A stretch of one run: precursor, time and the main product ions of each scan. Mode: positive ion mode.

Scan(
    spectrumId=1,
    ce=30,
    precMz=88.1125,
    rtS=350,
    m_z=[56.050, 70.066, 71.069, 72.045, 72.999],
    I=[4.1, 100.0, 2.2, 4.1, 8.6]
)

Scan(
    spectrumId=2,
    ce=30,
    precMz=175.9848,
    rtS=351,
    m_z=[72.938, 74.939, 84.961, 88.022, 89.025, 92.948, 98.960, 100.959, 113.964, 114.957, 115.964, 116.972, 117.980, 130.033, 131.036, 132.967, 133.975, 134.097, 142.960, 143.959, 149.023, 161.969],
    I=[4.1, 5.8, 4.4, 100.0, 3.0, 2.4, 4.6, 3.3, 3.7, 34.6, 19.9, 15.5, 23.4, 90.7, 6.6, 14.1, 4.6, 3.9, 2.7, 6.5, 3.4, 8.9]
)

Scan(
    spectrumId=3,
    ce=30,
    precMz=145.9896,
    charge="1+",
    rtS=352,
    m_z=[71.070, 72.938, 100.113, 117.959, 118.967],
    I=[100.0, 66.6, 60.9, 78.2, 70.6]
)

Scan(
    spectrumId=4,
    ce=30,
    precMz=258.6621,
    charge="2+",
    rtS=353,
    m_z=[57.071, 58.066, 70.859, 109.101, 114.092, 120.081, 121.085, 164.900, 166.087, 211.919, 229.930, 235.659, 236.161, 240.173, 241.108, 250.150, 258.661, 306.216, 334.215, 351.239, 369.252, 370.251],
    I=[10.0, 8.4, 6.9, 5.7, 5.5, 100.0, 7.5, 19.4, 19.3, 10.7, 20.4, 31.7, 6.9, 8.2, 6.6, 11.9, 26.1, 14.1, 9.0, 22.8, 39.4, 7.8]
)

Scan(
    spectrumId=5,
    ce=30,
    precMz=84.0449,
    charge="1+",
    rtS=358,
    m_z=[55.055, 56.050, 67.055, 71.953, 84.045],
    I=[8.6, 20.0, 1.1, 2.1, 100.0]
)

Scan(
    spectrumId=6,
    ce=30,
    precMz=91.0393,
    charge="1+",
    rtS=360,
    m_z=[59.031, 70.066, 72.082, 73.046, 73.905],
    I=[25.7, 13.7, 100.0, 12.4, 9.9]
)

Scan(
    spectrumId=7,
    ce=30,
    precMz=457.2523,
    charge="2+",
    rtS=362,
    m_z=[70.066, 71.582, 72.081, 84.045, 86.097, 102.055, 129.102, 183.112, 201.122, 211.108, 226.119, 229.118, 240.135, 243.134, 268.728, 298.141, 315.164, 316.169, 443.262, 444.263, 572.304, 685.379],
    I=[16.5, 6.1, 22.2, 8.1, 100.0, 5.9, 19.7, 38.3, 46.1, 5.7, 20.6, 9.6, 9.0, 9.2, 4.8, 17.5, 88.3, 5.7, 22.1, 5.5, 21.2, 9.3]
)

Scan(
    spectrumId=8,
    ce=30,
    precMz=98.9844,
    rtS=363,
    m_z=[55.055, 58.029, 70.066, 71.050, 72.045, 81.071, 83.086, 98.985],
    I=[1.0, 0.7, 0.8, 2.4, 0.7, 1.1, 0.8, 100.0]
)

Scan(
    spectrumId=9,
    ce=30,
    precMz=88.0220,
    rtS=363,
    m_z=[56.050, 69.071, 70.066, 72.999],
    I=[5.4, 4.3, 100.0, 9.1]
)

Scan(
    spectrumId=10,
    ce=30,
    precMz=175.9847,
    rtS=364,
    m_z=[72.938, 74.939, 84.961, 88.022, 89.026, 90.948, 98.960, 100.958, 113.964, 114.957, 115.964, 116.972, 117.980, 130.033, 131.036, 132.967, 133.975, 134.097, 142.962, 143.959, 149.023, 161.969],
    I=[4.6, 5.1, 5.0, 100.0, 3.8, 2.8, 5.1, 2.5, 4.4, 34.6, 20.9, 14.4, 25.5, 91.3, 4.2, 13.1, 4.2, 4.2, 3.4, 7.9, 3.5, 9.8]
)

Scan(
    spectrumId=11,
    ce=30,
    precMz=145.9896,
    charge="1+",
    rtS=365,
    m_z=[58.066, 72.045, 100.113, 116.953, 118.967],
    I=[61.6, 77.4, 100.0, 72.6, 66.6]
)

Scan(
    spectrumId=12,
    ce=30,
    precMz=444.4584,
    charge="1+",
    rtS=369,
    m_z=[57.071, 62.991, 71.086, 77.006, 84.051, 96.996, 117.073, 135.083, 152.057, 154.907, 301.290, 357.354],
    I=[50.9, 42.3, 40.8, 35.4, 24.2, 35.8, 61.0, 45.7, 100.0, 24.6, 59.6, 56.9]
)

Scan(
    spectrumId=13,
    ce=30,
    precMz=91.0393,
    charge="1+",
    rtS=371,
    m_z=[59.031, 65.040, 70.066, 72.082, 73.046],
    I=[24.7, 9.6, 9.1, 100.0, 18.4]
)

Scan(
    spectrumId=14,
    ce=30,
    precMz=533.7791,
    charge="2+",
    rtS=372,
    m_z=[74.061, 84.081, 87.056, 129.103, 136.076, 159.076, 165.055, 182.080, 216.100, 237.086, 262.073, 279.096, 296.125, 315.164, 443.261, 462.270, 542.336, 543.337, 613.369, 670.382, 753.417, 886.453],
    I=[20.2, 41.1, 19.5, 12.5, 100.0, 8.2, 25.1, 26.6, 11.7, 7.8, 12.0, 11.7, 11.2, 13.8, 14.2, 12.2, 18.5, 6.8, 9.5, 8.4, 8.7, 12.3]
)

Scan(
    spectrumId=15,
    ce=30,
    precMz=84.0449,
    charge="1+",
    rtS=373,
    m_z=[55.055, 56.050, 71.953, 84.045],
    I=[11.0, 20.1, 1.7, 100.0]
)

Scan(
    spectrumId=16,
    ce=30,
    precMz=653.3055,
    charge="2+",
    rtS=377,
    m_z=[102.055, 130.050, 148.060, 185.057, 215.102, 217.082, 228.050, 245.076, 263.089, 571.344, 686.369, 687.371, 815.417, 816.410, 916.466, 917.458, 944.457, 945.448, 1015.541, 1016.525, 1043.521, 1044.513],
    I=[27.6, 10.6, 33.1, 14.5, 12.4, 15.2, 10.9, 28.1, 57.6, 10.0, 31.9, 11.9, 30.3, 9.6, 28.2, 10.4, 100.0, 42.1, 32.4, 14.6, 16.0, 8.7]
)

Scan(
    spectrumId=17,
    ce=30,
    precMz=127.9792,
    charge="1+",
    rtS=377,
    m_z=[55.055, 58.066, 72.938, 83.086, 84.082, 85.052, 90.948, 97.122, 109.029, 113.019, 113.964],
    I=[46.8, 45.4, 33.3, 100.0, 25.6, 36.1, 32.4, 20.3, 34.0, 24.6, 75.1]
)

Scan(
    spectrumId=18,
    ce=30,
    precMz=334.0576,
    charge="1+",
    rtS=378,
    m_z=[74.097, 176.001, 203.996, 216.124, 229.976, 231.990, 240.032, 248.058, 258.044, 259.046, 270.043, 272.060, 288.053, 306.064],
    I=[2.6, 15.2, 2.1, 2.2, 3.7, 4.2, 6.0, 2.3, 100.0, 5.6, 3.0, 3.0, 26.8, 9.2]
)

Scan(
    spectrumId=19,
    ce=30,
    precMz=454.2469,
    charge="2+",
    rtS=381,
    m_z=[69.071, 84.081, 86.097, 87.100, 129.102, 136.076, 204.134, 242.187, 244.093, 249.158, 250.165, 278.112, 315.132, 316.133, 317.217, 388.254, 407.156, 428.217, 461.169, 478.197, 631.346, 794.405],
    I=[4.9, 6.8, 100.0, 4.8, 31.0, 52.2, 19.5, 5.4, 17.8, 23.0, 3.6, 6.8, 24.8, 3.5, 5.6, 4.1, 4.7, 3.8, 4.1, 7.9, 6.7, 6.3]
)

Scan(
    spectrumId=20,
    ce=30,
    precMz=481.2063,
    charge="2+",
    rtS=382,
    m_z=[69.071, 72.042, 84.081, 86.097, 87.101, 103.883, 129.102, 136.076, 137.078, 187.108, 204.135, 249.159, 314.116, 417.126, 445.116, 478.176, 479.180, 553.211, 558.168, 576.178, 668.001, 773.299],
    I=[5.6, 3.3, 13.4, 100.0, 6.3, 2.9, 24.0, 28.9, 3.6, 3.9, 8.6, 12.6, 3.5, 4.4, 12.7, 13.7, 4.7, 8.1, 4.1, 5.5, 3.4, 5.3]
)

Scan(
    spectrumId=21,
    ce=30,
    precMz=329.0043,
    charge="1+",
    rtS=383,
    m_z=[57.071, 58.066, 59.032, 61.011, 71.086, 75.027, 77.042, 83.086, 85.102, 87.045, 91.058, 93.038, 98.985, 100.989, 103.058, 117.073, 174.993, 176.990, 254.950, 283.182],
    I=[5.8, 2.6, 3.1, 3.9, 3.3, 15.0, 2.4, 2.2, 3.3, 2.9, 4.9, 6.6, 100.0, 2.6, 2.8, 2.4, 7.3, 4.8, 2.3, 6.0]
)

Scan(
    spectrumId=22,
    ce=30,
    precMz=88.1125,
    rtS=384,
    m_z=[56.051, 68.050, 70.066, 72.045, 72.999],
    I=[4.6, 2.6, 100.0, 4.3, 7.0]
)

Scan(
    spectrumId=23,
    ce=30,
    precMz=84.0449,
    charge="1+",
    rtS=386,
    m_z=[55.055, 56.050, 67.055, 71.953, 84.045],
    I=[6.1, 19.4, 1.9, 2.3, 100.0]
)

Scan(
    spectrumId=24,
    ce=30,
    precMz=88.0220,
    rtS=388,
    m_z=[56.050, 69.071, 70.066, 72.999],
    I=[4.3, 4.4, 100.0, 7.2]
)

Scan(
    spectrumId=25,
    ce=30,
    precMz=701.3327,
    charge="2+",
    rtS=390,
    m_z=[133.061, 173.055, 186.088, 215.103, 232.131, 288.086, 470.272, 585.300, 586.305, 698.376, 699.374, 813.412, 814.415, 870.428, 985.480, 986.459, 1042.483, 1142.544, 1143.520, 1170.524, 1171.559, 1172.521],
    I=[100.0, 27.9, 34.6, 22.6, 42.0, 19.4, 19.2, 90.9, 30.3, 46.5, 23.7, 82.9, 22.1, 24.4, 61.8, 18.3, 25.1, 50.9, 27.8, 84.5, 52.5, 18.5]
)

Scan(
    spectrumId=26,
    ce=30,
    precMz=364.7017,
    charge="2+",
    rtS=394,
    m_z=[70.066, 72.125, 116.071, 120.081, 235.659, 240.654, 271.176, 284.170, 284.671, 293.175, 307.168, 308.809, 316.175, 318.793, 336.803, 351.238, 470.311, 541.351, 542.353, 613.330, 614.335, 631.350],
    I=[55.2, 7.7, 100.0, 13.2, 9.7, 11.1, 9.7, 11.1, 5.5, 6.8, 9.8, 8.5, 10.9, 6.4, 7.5, 7.4, 11.1, 17.4, 8.3, 44.7, 16.1, 21.7]
)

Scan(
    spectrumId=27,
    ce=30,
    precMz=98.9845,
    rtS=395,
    m_z=[55.055, 70.066, 71.050, 81.071, 83.086, 98.985],
    I=[1.0, 0.7, 2.5, 0.7, 0.8, 100.0]
)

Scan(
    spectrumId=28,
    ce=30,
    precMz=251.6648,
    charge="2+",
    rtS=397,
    m_z=[57.071, 69.071, 70.543, 84.081, 86.097, 87.101, 97.102, 98.985, 101.108, 102.055, 129.102, 130.050, 148.060, 191.179, 197.165, 206.119, 217.106, 224.174, 242.187, 261.146, 389.244, 390.243],
    I=[3.3, 3.2, 6.6, 25.7, 100.0, 3.0, 2.6, 13.4, 4.7, 2.8, 64.9, 3.9, 7.3, 3.7, 3.6, 2.4, 3.5, 3.1, 9.3, 6.5, 20.0, 4.5]
)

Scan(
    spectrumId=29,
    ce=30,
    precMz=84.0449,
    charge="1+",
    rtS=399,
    m_z=[55.055, 56.050, 69.023, 71.953, 82.042, 84.045],
    I=[7.5, 23.9, 1.3, 1.8, 1.3, 100.0]
)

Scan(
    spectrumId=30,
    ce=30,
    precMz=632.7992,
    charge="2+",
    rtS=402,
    m_z=[88.040, 101.072, 102.055, 120.081, 166.087, 221.093, 246.077, 263.102, 280.129, 429.710, 443.703, 470.727, 479.241, 493.240, 494.729, 514.275, 629.292, 757.355, 858.400, 886.411, 957.464, 985.460],
    I=[23.7, 34.6, 27.7, 64.3, 36.6, 34.6, 49.4, 42.7, 52.4, 48.6, 42.3, 34.2, 78.2, 31.2, 28.5, 32.0, 65.1, 29.1, 39.0, 100.0, 49.4, 46.3]
)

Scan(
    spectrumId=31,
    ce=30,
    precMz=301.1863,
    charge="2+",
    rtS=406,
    m_z=[57.071, 71.086, 77.006, 85.102, 86.097, 89.061, 91.058, 93.038, 95.016, 117.074, 133.087, 157.134, 228.161, 244.858, 254.846, 271.176, 272.857, 375.201, 376.201, 417.247, 488.282, 489.285],
    I=[13.0, 17.7, 5.5, 10.2, 100.0, 10.4, 5.4, 6.3, 5.3, 9.9, 8.1, 7.3, 6.8, 6.0, 30.3, 4.9, 43.1, 26.4, 4.5, 11.5, 52.2, 10.2]
)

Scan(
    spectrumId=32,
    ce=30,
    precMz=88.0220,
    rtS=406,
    m_z=[56.050, 68.050, 69.071, 70.066, 72.999],
    I=[3.8, 2.9, 6.0, 100.0, 7.3]
)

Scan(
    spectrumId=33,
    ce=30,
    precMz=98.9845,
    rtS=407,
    m_z=[55.055, 58.029, 70.066, 71.050, 81.071, 83.086, 98.985],
    I=[0.9, 0.6, 0.9, 1.9, 1.0, 1.3, 100.0]
)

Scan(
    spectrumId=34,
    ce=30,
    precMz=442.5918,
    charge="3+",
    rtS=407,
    m_z=[112.087, 116.071, 129.103, 157.134, 158.093, 175.118, 229.155, 230.158, 338.208, 432.588, 442.598, 470.282, 498.297, 540.346, 563.306, 576.335, 576.821, 577.334, 585.834, 598.338, 598.837, 599.336],
    I=[6.9, 6.6, 8.5, 10.8, 6.8, 29.3, 12.7, 14.3, 9.0, 5.3, 100.0, 5.5, 5.7, 5.6, 5.4, 12.8, 12.7, 10.2, 5.9, 35.2, 22.9, 10.1]
)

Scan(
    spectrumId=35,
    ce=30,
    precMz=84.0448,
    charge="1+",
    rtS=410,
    m_z=[55.055, 56.050, 57.034, 84.045],
    I=[8.5, 21.3, 1.4, 100.0]
)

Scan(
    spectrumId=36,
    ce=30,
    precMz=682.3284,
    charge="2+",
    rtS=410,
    m_z=[98.278, 129.103, 171.113, 176.405, 242.152, 278.126, 286.405, 311.169, 337.225, 355.237, 835.361, 836.364, 906.409, 922.396, 923.390, 931.668, 995.542, 1009.432, 1010.436, 1011.430, 1122.522, 1123.505],
    I=[3.6, 100.0, 5.1, 3.7, 6.4, 4.7, 4.8, 5.0, 14.9, 9.0, 23.9, 9.2, 4.8, 18.3, 4.3, 4.4, 5.5, 55.5, 23.5, 5.3, 22.7, 10.5]
)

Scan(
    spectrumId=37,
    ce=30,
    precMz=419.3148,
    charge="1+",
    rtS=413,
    m_z=[57.071, 71.086, 72.089, 85.102, 86.105, 149.023, 150.027, 167.033],
    I=[40.3, 100.0, 2.9, 57.0, 2.4, 89.8, 5.3, 4.3]
)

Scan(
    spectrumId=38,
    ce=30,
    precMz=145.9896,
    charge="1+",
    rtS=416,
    m_z=[84.961, 100.112, 102.081, 106.025, 118.967],
    I=[50.1, 80.2, 77.1, 44.9, 100.0]
)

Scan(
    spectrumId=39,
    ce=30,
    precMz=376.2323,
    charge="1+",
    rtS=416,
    m_z=[55.047, 70.066, 111.983, 120.895, 185.033, 262.149],
    I=[87.2, 100.0, 86.8, 87.7, 85.4, 94.6]
)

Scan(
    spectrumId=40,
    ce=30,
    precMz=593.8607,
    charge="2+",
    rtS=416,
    m_z=[86.097, 93.101, 129.103, 136.062, 143.495, 164.058, 185.164, 213.159, 312.229, 397.051, 402.731, 407.846, 464.893, 676.368, 677.366, 804.456, 805.452, 875.499, 876.500, 974.549, 975.560, 1139.424],
    I=[35.6, 9.9, 33.2, 100.0, 11.4, 14.0, 75.7, 74.9, 17.2, 10.9, 19.5, 14.1, 17.4, 61.2, 20.6, 31.8, 13.8, 55.5, 22.6, 43.1, 18.0, 12.0]
)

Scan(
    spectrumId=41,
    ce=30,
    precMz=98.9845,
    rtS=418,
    m_z=[55.055, 58.066, 70.066, 71.050, 72.045, 81.071, 83.086, 98.985],
    I=[0.8, 0.6, 0.7, 2.3, 0.6, 1.3, 0.9, 100.0]
)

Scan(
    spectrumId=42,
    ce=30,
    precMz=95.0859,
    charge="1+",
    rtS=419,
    m_z=[55.055, 67.055, 81.079, 93.071, 95.086],
    I=[13.2, 72.7, 6.3, 12.7, 100.0]
)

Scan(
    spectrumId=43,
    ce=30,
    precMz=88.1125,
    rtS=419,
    m_z=[56.050, 68.050, 69.071, 70.066, 72.045, 72.999],
    I=[4.4, 2.4, 2.3, 100.0, 4.6, 8.4]
)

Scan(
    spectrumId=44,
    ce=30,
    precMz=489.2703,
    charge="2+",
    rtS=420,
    m_z=[70.066, 72.540, 86.097, 189.105, 200.053, 217.100, 282.177, 291.181, 299.694, 300.192, 351.701, 372.711, 373.215, 381.226, 381.728, 407.737, 408.239, 408.738, 432.733, 489.275, 648.353, 744.417],
    I=[17.8, 9.2, 52.4, 27.2, 7.3, 15.8, 7.9, 16.9, 31.2, 10.1, 10.6, 34.2, 14.7, 18.8, 9.2, 100.0, 36.5, 9.6, 8.9, 79.6, 9.8, 26.3]
)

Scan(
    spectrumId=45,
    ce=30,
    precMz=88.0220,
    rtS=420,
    m_z=[56.051, 68.050, 69.071, 70.066, 72.999],
    I=[4.1, 2.7, 4.3, 100.0, 8.7]
)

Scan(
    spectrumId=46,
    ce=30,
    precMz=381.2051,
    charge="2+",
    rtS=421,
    m_z=[57.071, 58.066, 70.066, 71.086, 72.082, 84.081, 86.097, 88.040, 90.056, 102.056, 117.074, 129.103, 130.050, 159.114, 175.072, 201.088, 203.066, 228.171, 299.694, 340.819, 354.837, 460.278],
    I=[26.0, 15.2, 18.5, 16.1, 36.8, 20.0, 21.5, 42.9, 57.8, 23.1, 20.3, 100.0, 28.7, 15.6, 68.7, 14.2, 22.1, 15.6, 48.4, 20.1, 36.5, 20.4]
)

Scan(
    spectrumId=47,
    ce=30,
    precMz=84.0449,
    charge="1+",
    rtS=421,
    m_z=[55.055, 56.050, 67.055, 71.953, 84.046],
    I=[9.9, 20.7, 1.4, 2.6, 100.0]
)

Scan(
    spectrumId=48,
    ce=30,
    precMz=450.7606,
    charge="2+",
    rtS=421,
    m_z=[70.558, 72.082, 84.081, 86.097, 129.102, 130.050, 147.077, 169.098, 187.108, 199.181, 200.139, 215.103, 228.135, 229.118, 275.171, 297.157, 299.174, 314.179, 328.189, 346.211, 460.254, 573.342],
    I=[11.8, 100.0, 6.5, 84.8, 46.2, 5.6, 13.0, 12.1, 16.1, 6.4, 18.9, 18.9, 7.2, 6.4, 19.2, 7.8, 11.5, 7.1, 7.2, 6.8, 14.8, 11.6]
)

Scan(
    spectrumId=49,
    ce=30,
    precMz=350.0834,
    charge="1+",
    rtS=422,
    m_z=[76.022, 84.046, 86.097, 90.056, 114.038, 130.033, 143.994, 169.043, 173.038, 176.039, 187.035, 188.019, 193.065, 215.030, 216.015, 233.043, 240.824, 244.075, 261.038, 308.809, 314.819, 332.075],
    I=[44.8, 13.2, 3.8, 8.9, 6.8, 34.6, 7.2, 4.6, 4.2, 6.3, 4.8, 9.4, 9.8, 51.0, 74.4, 100.0, 4.1, 5.7, 9.8, 6.4, 4.4, 4.2]
)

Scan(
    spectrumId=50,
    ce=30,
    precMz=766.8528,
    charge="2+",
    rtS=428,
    m_z=[133.060, 173.055, 186.088, 215.103, 217.137, 232.130, 288.081, 601.317, 716.348, 717.344, 829.420, 944.458, 945.447, 1001.467, 1116.512, 1117.493, 1173.524, 1174.504, 1273.570, 1274.581, 1301.565, 1302.590],
    I=[72.3, 18.3, 29.5, 16.7, 17.7, 35.8, 17.1, 14.3, 100.0, 26.4, 42.1, 73.5, 31.0, 21.6, 47.4, 25.0, 35.9, 17.5, 42.1, 14.1, 50.9, 32.6]
)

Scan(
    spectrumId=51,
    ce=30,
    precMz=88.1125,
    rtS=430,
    m_z=[56.050, 69.071, 70.066, 72.045, 72.999],
    I=[3.7, 2.5, 100.0, 4.1, 8.2]
)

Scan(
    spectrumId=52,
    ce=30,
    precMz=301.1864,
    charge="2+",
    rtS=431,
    m_z=[57.071, 71.086, 84.045, 86.097, 102.055, 112.087, 129.066, 132.102, 157.134, 185.129, 189.124, 197.128, 211.119, 215.139, 228.145, 246.157, 254.846, 271.176, 272.856, 288.202, 359.239, 360.241],
    I=[10.9, 12.8, 21.0, 90.6, 8.9, 11.5, 30.5, 7.4, 19.4, 13.0, 15.4, 79.5, 20.7, 15.1, 9.7, 49.6, 30.4, 10.3, 48.9, 30.8, 100.0, 12.9]
)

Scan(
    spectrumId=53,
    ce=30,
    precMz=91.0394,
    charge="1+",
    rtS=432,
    m_z=[59.031, 65.040, 72.082, 73.046, 77.041],
    I=[29.6, 13.8, 100.0, 14.2, 24.9]
)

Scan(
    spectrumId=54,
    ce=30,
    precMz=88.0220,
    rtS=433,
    m_z=[56.050, 68.050, 69.071, 70.066, 72.999],
    I=[3.3, 2.7, 4.7, 100.0, 8.9]
)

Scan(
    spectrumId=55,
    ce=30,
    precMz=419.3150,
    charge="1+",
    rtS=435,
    m_z=[57.071, 71.086, 85.102, 86.097, 127.148, 149.023, 150.027, 167.033],
    I=[42.1, 100.0, 50.1, 2.6, 2.1, 85.4, 2.0, 3.9]
)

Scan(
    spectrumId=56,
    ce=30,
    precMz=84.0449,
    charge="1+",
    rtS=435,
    m_z=[53.930, 55.055, 56.050, 62.904, 74.017, 84.045],
    I=[1.2, 10.4, 22.5, 1.6, 1.3, 100.0]
)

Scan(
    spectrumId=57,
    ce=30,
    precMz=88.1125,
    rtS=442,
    m_z=[56.050, 70.066, 72.045, 72.999],
    I=[4.0, 100.0, 4.5, 8.5]
)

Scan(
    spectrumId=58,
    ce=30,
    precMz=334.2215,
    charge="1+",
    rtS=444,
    m_z=[158.063, 175.090, 215.127, 216.132, 334.221],
    I=[4.1, 9.0, 100.0, 6.2, 21.6]
)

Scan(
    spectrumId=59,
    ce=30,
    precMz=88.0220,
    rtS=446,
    m_z=[56.050, 69.071, 70.066, 72.999],
    I=[4.7, 5.8, 100.0, 8.8]
)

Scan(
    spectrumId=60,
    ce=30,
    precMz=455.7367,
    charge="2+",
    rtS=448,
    m_z=[70.066, 71.086, 71.652, 75.027, 84.081, 85.102, 101.108, 117.074, 120.081, 129.103, 130.106, 135.083, 172.148, 207.796, 226.153, 227.102, 294.182, 301.290, 388.807, 391.232, 399.205, 520.244],
    I=[16.7, 7.9, 5.3, 6.7, 70.7, 8.5, 5.7, 11.1, 14.5, 100.0, 4.9, 5.2, 4.7, 4.8, 32.3, 5.3, 11.7, 4.7, 4.7, 17.5, 6.8, 10.8]
)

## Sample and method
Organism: Homo sapiens
MS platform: Agilent 6545 QTOF
Extract: 80% methanol
Material: breast cancer cells
Genotype: control (empty vector)
Strain: MDA-MB-231
Sample: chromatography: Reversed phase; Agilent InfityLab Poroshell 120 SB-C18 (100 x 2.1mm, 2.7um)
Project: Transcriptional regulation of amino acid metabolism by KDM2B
